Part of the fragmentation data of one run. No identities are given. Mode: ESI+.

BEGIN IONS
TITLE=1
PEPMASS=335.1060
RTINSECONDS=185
335.1065 100
289.1006 28
176.0698 13
128.0526 26
114.0358 9
91.0536 20
81.0442 3
END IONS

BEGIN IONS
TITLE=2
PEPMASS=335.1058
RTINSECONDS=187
335.1066 100
289.1010 28
243.0962 8
176.0709 14
159.0917 16
128.0526 22
114.0370 6
91.0536 19
81.0437 4
END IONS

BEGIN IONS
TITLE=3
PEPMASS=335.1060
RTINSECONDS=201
335.1064 100
289.1012 26
190.0567 4
176.0703 12
159.0923 14
128.0528 23
114.0371 8
100.0387 3
98.0237 3
91.0536 20
81.0436 4
END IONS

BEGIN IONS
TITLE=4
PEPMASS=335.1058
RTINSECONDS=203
335.1064 100
289.1011 25
243.0955 4
176.0710 13
173.0514 6
159.0920 15
128.0527 22
114.0368 8
100.0388 4
98.0228 3
91.0537 19
81.0433 4
END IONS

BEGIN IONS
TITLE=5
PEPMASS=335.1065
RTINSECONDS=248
335.1065 100
289.1009 23
243.0940 6
190.0552 5
176.0706 24
128.0522 22
114.0367 13
91.0533 19
81.0434 3
END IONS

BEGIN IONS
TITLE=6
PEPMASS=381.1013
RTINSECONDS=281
298.0540 20
217.0652 12
177.0338 15
160.0428 100
130.0499 15
114.0371 36
84.0429 5
END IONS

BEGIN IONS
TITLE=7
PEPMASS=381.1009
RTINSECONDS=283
298.0528 17
231.0440 16
217.0639 12
185.0368 5
177.0334 25
160.0426 100
122.0265 15
114.0366 43
84.0440 5
END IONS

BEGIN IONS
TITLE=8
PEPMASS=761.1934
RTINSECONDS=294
761.1921 99
632.1518 5
602.1571 9
527.1280 7
473.1178 8
352.0642 11
335.1061 9
298.0532 100
295.0745 18
265.0317 10
235.0213 30
231.0438 68
220.0430 15
217.0644 38
195.0257 13
179.0484 9
177.9991 6
177.0330 59
160.0430 22
145.0604 10
130.0498 32
122.0265 15
END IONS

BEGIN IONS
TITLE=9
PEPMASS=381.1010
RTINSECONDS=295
335.1066 6
298.0537 14
235.0209 4
231.0439 16
217.0648 10
202.0326 4
185.0387 4
179.0488 4
177.0329 20
160.0426 100
148.0755 4
142.0321 2
130.0497 12
122.0268 12
116.0706 2
114.0367 40
91.0534 10
84.0434 5
70.0643 3
END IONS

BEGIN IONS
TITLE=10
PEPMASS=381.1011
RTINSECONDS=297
298.0540 15
231.0442 16
217.0644 14
202.0334 5
179.0482 4
177.0329 19
160.0427 100
130.0496 14
114.0367 40
END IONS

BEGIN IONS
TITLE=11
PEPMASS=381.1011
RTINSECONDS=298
298.0527 15
231.0431 16
217.0638 13
177.0329 22
160.0425 100
130.0496 14
114.0367 40
84.0439 5
END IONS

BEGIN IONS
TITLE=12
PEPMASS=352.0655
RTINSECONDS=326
273.0919 66
261.0221 100
255.0811 11
231.0798 5
197.0601 33
169.0648 21
153.0002 26
141.0700 39
109.0280 11
END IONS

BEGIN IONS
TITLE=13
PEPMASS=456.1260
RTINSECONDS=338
217.0650 22
176.0709 28
160.0428 100
114.0368 28
91.0537 12
70.0630 4
END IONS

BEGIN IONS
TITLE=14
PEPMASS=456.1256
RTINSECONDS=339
335.1066 9
297.0904 14
217.0649 19
202.0314 6
176.0710 28
160.0426 100
122.0271 12
114.0367 25
END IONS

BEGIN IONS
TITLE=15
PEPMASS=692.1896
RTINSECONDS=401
357.0881 100
313.0970 5
239.0785 3
198.0522 53
182.0247 31
END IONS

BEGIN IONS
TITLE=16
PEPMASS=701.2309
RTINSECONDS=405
367.1316 100
335.1057 22
234.0586 5
220.0426 10
217.0640 24
208.0973 10
200.0379 4
160.0425 81
90.0537 8
END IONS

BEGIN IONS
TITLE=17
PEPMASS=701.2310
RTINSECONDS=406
367.1322 100
335.1060 21
234.0598 5
220.0431 9
217.0640 23
200.0374 3
176.0712 4
160.0426 77
90.0538 9
END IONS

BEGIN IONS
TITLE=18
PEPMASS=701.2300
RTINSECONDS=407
367.1326 100
335.1066 20
234.0581 5
217.0639 24
176.0713 5
160.0425 80
90.0543 8
END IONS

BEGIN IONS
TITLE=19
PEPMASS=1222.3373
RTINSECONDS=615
312.1228 100
END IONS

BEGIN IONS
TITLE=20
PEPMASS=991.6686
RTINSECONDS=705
991.6714 69
496.3406 100
478.3300 8
258.1106 3
184.0732 85
104.1062 64
END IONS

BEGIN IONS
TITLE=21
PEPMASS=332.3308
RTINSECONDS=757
332.3312 79
330.2475 11
240.2685 26
226.2535 3
91.0531 100
END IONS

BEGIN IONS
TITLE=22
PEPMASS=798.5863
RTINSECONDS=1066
413.2663 16
391.2841 55
279.1593 9
261.1486 4
184.0731 19
167.0335 27
150.0263 8
149.0229 100
113.1318 11
71.0840 3
END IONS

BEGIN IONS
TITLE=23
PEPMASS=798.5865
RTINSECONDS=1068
413.2661 16
391.2840 47
279.1592 9
261.1488 4
184.0730 17
167.0334 26
150.0260 8
149.0227 100
113.1317 12
71.0839 4
END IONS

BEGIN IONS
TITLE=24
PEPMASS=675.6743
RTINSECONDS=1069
338.3416 89
321.3155 6
185.0766 6
184.0731 100
149.1323 3
135.1161 3
124.9992 4
111.1161 4
109.1007 3
100.0745 2
97.1003 5
95.0849 3
86.0951 4
83.0846 4
END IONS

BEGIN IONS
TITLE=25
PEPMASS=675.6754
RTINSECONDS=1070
338.3422 91
321.3159 6
303.3053 5
185.0767 6
184.0733 100
149.1323 3
135.1166 4
124.9989 3
114.0908 4
109.1004 2
97.1005 6
95.0850 3
86.0957 4
83.0846 4
END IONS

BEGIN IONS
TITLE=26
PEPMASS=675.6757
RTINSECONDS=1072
338.3419 81
321.3156 6
303.3050 4
185.0770 5
184.0732 100
149.1320 2
135.1164 3
124.9993 4
114.0909 3
109.1004 3
97.1002 5
95.0846 3
86.0951 4
83.0844 4
END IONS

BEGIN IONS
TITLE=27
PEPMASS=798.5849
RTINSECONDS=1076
796.5848 15
391.2847 39
279.1588 7
184.0734 93
167.0337 28
149.0231 100
124.9996 3
113.1320 10
END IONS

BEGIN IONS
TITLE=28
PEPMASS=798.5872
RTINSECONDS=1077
796.5818 19
391.2832 31
279.1593 6
184.0728 100
167.0337 20
149.0228 67
113.1315 7
86.0951 4
END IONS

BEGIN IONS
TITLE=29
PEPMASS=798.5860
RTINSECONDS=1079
796.5837 18
391.2841 28
279.1595 5
184.0733 100
167.0338 16
149.0230 62
113.1322 6
END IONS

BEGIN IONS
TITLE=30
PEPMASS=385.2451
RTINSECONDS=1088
385.2457 89
273.1209 34
160.9950 100
118.9729 16
102.0115 80
77.0158 3
END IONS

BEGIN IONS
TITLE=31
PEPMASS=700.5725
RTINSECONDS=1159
682.5604 24
520.5089 13
282.2798 16
264.2688 100
252.2686 14
184.0732 40
86.0958 3
END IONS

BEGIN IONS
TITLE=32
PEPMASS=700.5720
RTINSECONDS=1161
682.5605 25
520.5083 13
282.2790 15
264.2691 100
252.2701 12
184.0733 43
END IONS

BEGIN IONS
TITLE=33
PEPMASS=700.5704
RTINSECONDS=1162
682.5612 23
520.5068 15
339.2917 2
282.2797 14
264.2687 100
184.0732 44
END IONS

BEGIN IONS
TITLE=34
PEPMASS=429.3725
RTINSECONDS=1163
429.3723 71
219.1382 7
205.1225 14
191.1068 16
177.0909 20
165.0908 100
149.0960 12
135.0799 7
95.0852 4
81.0686 5
END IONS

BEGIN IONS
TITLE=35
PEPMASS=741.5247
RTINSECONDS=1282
599.5024 22
184.0732 100
119.0849 4
95.0843 5
END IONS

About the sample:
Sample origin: Mus musculus
Instrument: impact II
Preparation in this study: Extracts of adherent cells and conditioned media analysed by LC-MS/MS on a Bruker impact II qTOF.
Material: cells
Strain: RAW264.7
Treatment: unexposed control
Time: 3 h post exposure
Title: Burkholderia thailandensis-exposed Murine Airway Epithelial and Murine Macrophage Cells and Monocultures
